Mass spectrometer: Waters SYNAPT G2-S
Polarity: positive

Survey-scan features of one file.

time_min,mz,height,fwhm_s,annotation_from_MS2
13.48,772.574,1.0e3,103,
13.48,738.602,9.6e2,18,
13.48,909.635,9.6e2,43,
13.48,256.262,9.3e2,23,
13.48,109.076,8.1e2,72,
13.48,175.097,7.7e2,84,
13.48,749.592,7.3e2,25,
13.48,812.623,7.2e2,23,
13.51,279.092,4.2e3,242,C18H15OP [M+H]+
13.51,817.610,1.3e3,50,
13.51,815.591,1.2e3,18,
13.51,813.563,9.7e2,29,
13.51,799.606,9.0e2,21,
13.51,178.108,8.2e2,72,
13.51,616.498,7.8e2,16,
13.51,733.537,7.6e2,31,
13.51,601.533,7.4e2,18,
13.51,696.568,7.2e2,16,
13.51,829.574,6.7e2,23,
13.51,815.556,6.7e2,31,
13.55,943.706,2.0e3,45,
13.55,983.704,1.4e3,29,
13.55,340.319,1.2e3,12,
13.55,800.565,1.1e3,35,
13.55,867.613,1.1e3,16,
13.55,803.568,9.3e2,25,
13.55,899.649,7.4e2,27,
13.55,836.652,6.7e2,66,
13.58,550.625,5.4e3,21,
13.58,385.336,1.6e3,113,
13.58,900.693,1.1e3,60,
13.58,605.474,1.1e3,83,
13.58,936.730,9.5e2,59,
13.58,708.563,9.0e2,22,
13.58,757.537,8.4e2,27,
13.58,885.714,8.0e2,20,
13.58,736.532,7.8e2,50,
13.58,658.534,7.8e2,33,
13.58,789.611,7.3e2,52,
13.58,770.606,6.9e2,33,
13.58,495.438,6.9e2,97,
13.58,975.687,6.6e2,46,
13.62,270.278,3.2e3,12,
13.62,913.652,1.5e3,14,
13.62,282.277,1.5e3,25,
13.62,413.264,1.4e3,16,
13.62,775.557,1.3e3,41,
13.62,914.673,1.3e3,85,
13.62,937.675,1.2e3,41,
13.62,601.515,1.2e3,43,
13.62,852.616,1.2e3,16,
13.62,775.600,1.1e3,41,
13.62,956.650,1.1e3,10,
13.62,831.579,8.9e2,12,
13.62,791.548,8.4e2,77,
13.62,149.023,8.0e2,61,
13.62,974.670,8.0e2,35,
13.62,429.238,7.9e2,37,
13.62,794.605,7.4e2,44,
13.65,604.599,1.9e3,87,
13.65,811.607,1.9e3,66,
13.65,735.544,1.3e3,31,
13.65,393.295,1.2e3,33,
13.65,963.685,1.0e3,66,
13.65,958.660,9.6e2,44,
13.65,791.587,8.1e2,49,
13.65,721.497,7.8e2,62,
13.65,902.706,7.7e2,33,
13.65,745.588,7.4e2,29,
13.65,918.684,7.2e2,18,
13.65,985.684,6.9e2,22,
13.65,750.589,6.4e2,33,
13.71,883.590,1.1e3,47,
13.71,923.693,1.1e3,57,
13.71,967.622,9.5e2,44,
13.71,803.536,8.7e2,52,
13.71,945.703,7.0e2,25,
13.71,760.523,6.6e2,16,
13.74,788.607,1.2e3,56,
13.74,579.436,1.1e3,80,
13.74,797.536,8.9e2,31,
13.74,800.607,8.1e2,57,
13.74,928.645,7.0e2,14,
13.74,761.547,6.6e2,21,
13.78,839.598,1.1e3,43,
13.78,666.634,1.1e3,19,
13.78,787.566,8.9e2,27,
13.78,693.545,8.9e2,27,
13.78,898.679,8.7e2,50,
13.78,943.678,8.5e2,35,
13.78,895.652,8.3e2,20,
13.78,603.459,6.7e2,66,
13.81,761.587,4.4e3,76,
13.81,815.695,3.8e3,145,SM 42:1;O2; C47H95N2O6P [M+H]+
13.81,549.484,2.2e3,70,
13.81,630.615,2.2e3,70,
13.81,940.687,2.1e3,73,
13.81,827.598,1.8e3,19,
13.81,757.554,1.7e3,41,
13.81,899.689,1.5e3,58,
